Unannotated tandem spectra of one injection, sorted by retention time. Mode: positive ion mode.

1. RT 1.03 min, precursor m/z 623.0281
331.9524	12
393.9698	19
413.9774	13
415.9725	12
455.9872	17
475.9943	19
477.9881	34
540.0065	97
558.0178	30
623.0334	100

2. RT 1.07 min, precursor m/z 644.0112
156.9571	6
270.9590	8
311.0050	6
477.9863	8
494.0941	7
511.0236	6
542.0119	7
602.0244	32
603.0372	20
644.0179	100

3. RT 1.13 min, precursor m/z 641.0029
350.8605	7
393.9734	7
407.0052	9
432.9478	7
540.0178	13
582.0130	6
597.0494	6
602.0238	100
603.0245	26
637.9721	6

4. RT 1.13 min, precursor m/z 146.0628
104.0521	15
118.0700	21
129.0567	6
130.0408	6
146.0640	100

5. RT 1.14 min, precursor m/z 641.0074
293.0919	12
377.1306	7
390.7737	8
466.1818	7
499.1068	7
540.0078	16
581.9977	7
602.0215	100
603.0216	10
640.9983	23

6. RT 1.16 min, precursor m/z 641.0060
208.9527	6
265.1190	7
393.9694	7
562.0196	6
582.0182	11
602.0226	100
603.0228	15
622.0051	7
637.9485	8
641.0134	15

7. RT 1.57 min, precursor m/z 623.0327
393.9706	23
413.9760	15
415.9721	14
455.9873	20
475.9938	25
477.9885	42
540.0058	100
541.0067	13
558.0162	38
623.0311	99

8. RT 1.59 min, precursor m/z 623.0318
393.9699	21
413.9766	16
415.9713	16
455.9878	20
475.9928	22
477.9891	39
540.0058	100
541.0089	13
558.0165	33
623.0337	96

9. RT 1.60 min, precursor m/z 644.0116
161.1016	7
236.0634	7
248.9809	6
518.0100	11
559.9387	6
582.0220	9
602.0262	72
603.0281	9
604.0255	10
644.0098	100

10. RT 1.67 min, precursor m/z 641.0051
268.9892	6
393.9644	5
447.0182	6
455.9738	6
582.0198	12
599.1896	6
601.9461	6
602.0198	100
603.0347	14
641.0068	22

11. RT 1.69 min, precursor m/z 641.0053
335.0139	5
371.9698	5
537.9962	5
539.9959	6
582.0439	5
602.0220	100
603.0428	13
619.9615	6
630.9909	8
641.0106	6

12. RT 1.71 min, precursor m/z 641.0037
330.9958	5
438.4625	5
538.0226	5
540.0238	9
582.0069	8
583.0154	5
602.0225	100
603.0318	19
637.9717	13
641.0071	18

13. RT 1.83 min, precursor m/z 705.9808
394.9950	6
540.0276	5
562.0065	8
582.0230	5
602.0242	48
622.0354	6
644.0118	100
645.0060	16
671.0624	6
705.9879	38

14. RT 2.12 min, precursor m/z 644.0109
138.0600	7
185.9470	8
232.0316	8
518.0071	16
538.0095	8
582.0187	15
602.0228	59
603.0174	10
604.0166	11
644.0164	100

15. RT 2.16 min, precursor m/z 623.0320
331.9539	12
393.9700	23
413.9771	15
415.9717	14
455.9879	18
475.9938	24
477.9886	38
540.0057	97
558.0169	33
623.0314	100

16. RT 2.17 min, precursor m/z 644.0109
135.0328	7
413.9809	8
437.9741	8
453.9786	7
520.0110	9
562.0128	7
582.0237	14
602.0196	79
640.9913	8
644.0109	100

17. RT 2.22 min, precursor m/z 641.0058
163.0814	6
360.2493	6
497.9644	10
539.9998	8
582.0040	13
601.8918	8
602.0235	100
603.0319	19
637.9844	7
641.0117	32

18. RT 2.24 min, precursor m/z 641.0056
208.1269	5
320.1099	6
406.0622	6
436.1827	6
496.9818	5
509.0103	6
540.0208	6
602.0250	100
603.0237	21
622.0277	5

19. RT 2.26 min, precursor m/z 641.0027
230.0021	8
293.0747	8
299.9441	8
373.8296	9
443.1622	8
517.9901	11
539.9977	13
582.0358	15
602.0231	100
603.0131	33

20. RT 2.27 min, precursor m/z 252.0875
123.0477	10
136.0630	7
151.0407	9
164.0379	6
177.0446	6
177.1220	6
178.0524	100
179.0536	17
206.0814	43
234.0750	13

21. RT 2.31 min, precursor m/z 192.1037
95.0993	4
98.1051	5
134.0623	11
149.0743	5
150.0941	53
151.0980	7
174.0918	11
175.0917	5
181.0748	12
192.1042	100

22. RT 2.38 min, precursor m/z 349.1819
98.0553	6
134.1103	5
163.0267	5
190.0717	13
217.1303	6
222.0012	5
228.0366	5
248.1112	7
279.0171	5
349.1850	100

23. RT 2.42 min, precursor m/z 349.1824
112.9999	11
123.0650	7
142.0809	10
159.1188	7
170.0657	8
174.0655	10
190.0745	18
246.9846	8
287.0612	7
349.1849	100

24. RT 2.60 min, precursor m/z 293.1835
102.0960	26
123.1216	26
144.0755	5
145.0531	24
162.0325	6
189.0925	5
193.1393	7
202.1088	100
203.1118	16
228.1216	6

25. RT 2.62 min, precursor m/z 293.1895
102.0977	28
123.1215	23
128.1109	8
145.0534	17
193.1387	4
202.1091	100
203.1091	6
223.0471	4
228.1276	11
284.1805	5

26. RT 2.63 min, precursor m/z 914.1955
261.1132	3
291.1537	5
293.1274	6
293.1709	100
293.2219	5
294.1755	26
295.1741	5
295.2038	5
644.0119	10
679.9716	3

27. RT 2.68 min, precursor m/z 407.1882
127.0933	7
130.0892	6
178.0515	9
190.0580	6
223.0683	7
249.1259	7
288.0919	7
319.1268	7
349.1832	24
407.1902	100

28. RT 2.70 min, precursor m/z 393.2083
130.0549	5
136.0846	3
164.0372	4
189.0964	3
215.1059	3
243.0888	5
279.1314	8
305.1578	4
335.1382	3
393.2101	100

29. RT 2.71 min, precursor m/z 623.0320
393.9698	22
413.9775	14
415.9725	14
455.9869	19
475.9931	23
477.9896	38
540.0057	98
541.0074	12
558.0166	33
623.0322	100

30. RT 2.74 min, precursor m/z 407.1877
120.0828	4
151.0459	5
213.1112	3
244.0151	3
331.2137	4
333.7855	3
341.2336	3
349.1841	34
350.1837	9
407.1883	100

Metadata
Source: Trachymyrmex septentrionalis
Acquired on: impact
Preparation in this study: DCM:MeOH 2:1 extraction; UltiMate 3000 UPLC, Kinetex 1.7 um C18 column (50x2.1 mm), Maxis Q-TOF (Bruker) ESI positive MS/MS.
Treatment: Trichoderma sp. JKS1921
Extract: dichloromethane-methanol 2:1
Dataset: Trachymyrmex septentrionalis fungus garden colonized with Trichoderma sp JKS1879 JKS1921 and JKS1884
Accession: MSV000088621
